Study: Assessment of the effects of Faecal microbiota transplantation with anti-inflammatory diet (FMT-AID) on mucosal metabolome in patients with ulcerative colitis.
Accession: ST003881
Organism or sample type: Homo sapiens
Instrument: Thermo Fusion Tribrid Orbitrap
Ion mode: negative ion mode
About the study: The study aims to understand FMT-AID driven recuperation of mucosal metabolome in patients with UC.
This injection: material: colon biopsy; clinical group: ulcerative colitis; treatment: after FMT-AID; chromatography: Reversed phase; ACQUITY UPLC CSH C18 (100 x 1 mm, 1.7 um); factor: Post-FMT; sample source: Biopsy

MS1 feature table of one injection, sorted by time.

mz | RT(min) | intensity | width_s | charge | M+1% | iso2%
733.552 | 11.72 | 1.5e4 | 17 | - | - | -
92.064 | 11.72 | 1.5e4 | 17 | - | - | -
375.253 | 11.72 | 1.5e4 | 6 | - | - | -
544.269 | 11.72 | 1.3e4 | 15 | - | - | -
83.063 | 11.72 | 1.3e4 | 8 | - | - | -
145.087 | 11.72 | 1.2e4 | 20 | - | - | -
89.397 | 11.72 | 1.1e4 | 6 | - | - | -
574.424 | 11.74 | 5.8e4 | 13 | 1 | 39 | -
148.939 | 11.74 | 3.4e4 | 53 | - | - | -
622.410 | 11.74 | 2.5e4 | 13 | - | - | -
774.531 | 11.74 | 2.2e4 | 29 | - | - | -
104.929 | 11.74 | 1.7e4 | 41 | - | - | -
594.512 | 11.74 | 1.6e4 | 12 | - | - | -
114.990 | 11.74 | 1.4e4 | 32 | - | - | -
807.587 | 11.74 | 1.4e4 | 25 | - | - | -
812.584 | 11.74 | 1.3e4 | 13 | - | - | -
161.948 | 11.74 | 1.2e4 | 17 | - | - | -
192.929 | 11.77 | 2.0e5 | 55 | - | - | -
776.547 | 11.77 | 1.2e5 | 24 | 1 | 40 | -
146.923 | 11.77 | 1.0e5 | 29 | - | - | -
597.306 | 11.77 | 5.8e4 | 34 | 1 | 27 | -
102.933 | 11.77 | 4.4e4 | 46 | - | - | -
401.292 | 11.77 | 3.5e4 | 10 | - | - | -
695.430 | 11.77 | 3.5e4 | 8 | - | - | -
327.164 | 11.77 | 3.3e4 | 102 | - | - | -
815.555 | 11.77 | 2.6e4 | 31 | - | - | -
365.247 | 11.77 | 2.1e4 | 10 | - | - | -
541.336 | 11.77 | 2.0e4 | 10 | - | - | -
408.217 | 11.77 | 1.9e4 | 92 | - | - | -
455.143 | 11.77 | 1.7e4 | 15 | - | - | -
621.307 | 11.77 | 1.6e4 | 20 | - | - | -
461.160 | 11.77 | 1.6e4 | 34 | - | - | -
112.987 | 11.77 | 1.6e4 | 22 | - | - | -
319.228 | 11.77 | 1.5e4 | 8 | - | - | -
329.249 | 11.77 | 1.5e4 | 10 | - | - | -
557.290 | 11.77 | 1.5e4 | 51 | - | - | -
542.339 | 11.77 | 1.4e4 | 6 | - | - | -
498.291 | 11.77 | 1.1e4 | 20 | - | - | -
620.294 | 11.80 | 3.3e4 | 34 | - | - | -
372.902 | 11.80 | 3.2e4 | 47 | - | - | -
115.918 | 11.80 | 3.0e4 | 22 | - | - | -
426.227 | 11.80 | 2.8e4 | 36 | - | - | -
228.064 | 11.80 | 2.7e4 | 22 | - | - | -
168.043 | 11.80 | 2.5e4 | 17 | - | - | -
262.912 | 11.80 | 2.4e4 | 64 | - | - | -
620.356 | 11.80 | 1.8e4 | 6 | - | - | -
518.288 | 11.80 | 1.8e4 | 9 | - | - | -
339.165 | 11.80 | 1.8e4 | 66 | - | - | -
324.883 | 11.80 | 1.5e4 | 34 | - | - | -
174.952 | 11.80 | 1.3e4 | 67 | - | - | -
801.550 | 11.80 | 1.2e4 | 18 | - | - | -
209.095 | 11.83 | 1.2e5 | 134 | - | - | -
660.370 | 11.83 | 6.5e4 | 15 | 1 | 45 | -
328.904 | 11.83 | 5.3e4 | 60 | - | - | -
246.887 | 11.83 | 3.8e4 | 90 | - | - | -
818.550 | 11.83 | 2.9e4 | 31 | 1 | 50 | -
155.002 | 11.83 | 2.5e4 | 150 | - | - | -
288.937 | 11.83 | 2.4e4 | 52 | - | - | -
330.900 | 11.83 | 2.3e4 | 60 | - | - | -
872.566 | 11.83 | 1.8e4 | 29 | - | - | -
455.248 | 11.83 | 1.8e4 | 123 | - | - | -
391.263 | 11.83 | 1.7e4 | 9 | - | - | -
441.128 | 11.83 | 1.6e4 | 20 | - | - | -
496.269 | 11.83 | 1.4e4 | 19 | - | - | -
90.933 | 11.83 | 1.4e4 | 13 | - | - | -
464.316 | 11.86 | 1.5e5 | 14 | 1 | 25 | -
571.290 | 11.86 | 9.4e4 | 31 | 1 | 29 | -
146.961 | 11.86 | 8.7e4 | 67 | - | - | -
304.915 | 11.86 | 7.4e4 | 41 | - | - | -
599.322 | 11.86 | 7.3e4 | 32 | 1 | 32 | -
409.237 | 11.86 | 6.7e4 | 29 | 1 | 20 | -
260.917 | 11.86 | 6.1e4 | 64 | - | - | -
322.887 | 11.86 | 4.2e4 | 38 | - | - | -
528.265 | 11.86 | 2.7e4 | 29 | - | - | -
328.890 | 11.86 | 2.3e4 | 36 | - | - | -
440.890 | 11.86 | 2.2e4 | 45 | - | - | -
367.159 | 11.86 | 1.7e4 | 24 | - | - | -
289.149 | 11.86 | 1.6e4 | 78 | - | - | -
311.180 | 11.86 | 1.6e4 | 12 | - | - | -
369.128 | 11.86 | 1.4e4 | 16 | - | - | -
333.136 | 11.86 | 1.4e4 | 12 | - | - | -
325.149 | 11.86 | 1.3e4 | 25 | - | - | -
355.112 | 11.86 | 1.1e4 | 9 | - | - | -
522.285 | 11.89 | 1.1e5 | 39 | 1 | 26 | -
226.966 | 11.89 | 6.5e4 | 92 | - | - | -
365.141 | 11.89 | 6.0e4 | 58 | 1 | 21 | -
260.903 | 11.89 | 4.6e4 | 38 | - | - | -
512.270 | 11.89 | 4.3e4 | 39 | - | - | -
749.581 | 11.89 | 3.7e4 | 17 | 1 | 51 | -
794.550 | 11.89 | 2.7e4 | 25 | 1 | 55 | -
510.254 | 11.89 | 2.6e4 | 38 | - | - | -
390.875 | 11.89 | 2.3e4 | 38 | - | - | -
307.029 | 11.89 | 1.9e4 | 22 | - | - | -
383.144 | 11.89 | 1.8e4 | 22 | - | - | -
209.919 | 11.89 | 1.6e4 | 44 | - | - | -
514.287 | 11.89 | 1.6e4 | 27 | - | - | -
132.948 | 11.89 | 1.6e4 | 40 | - | - | -
174.961 | 11.89 | 1.4e4 | 33 | - | - | -
425.111 | 11.89 | 1.1e4 | 10 | - | - | -
191.946 | 11.92 | 1.3e5 | 55 | - | - | -
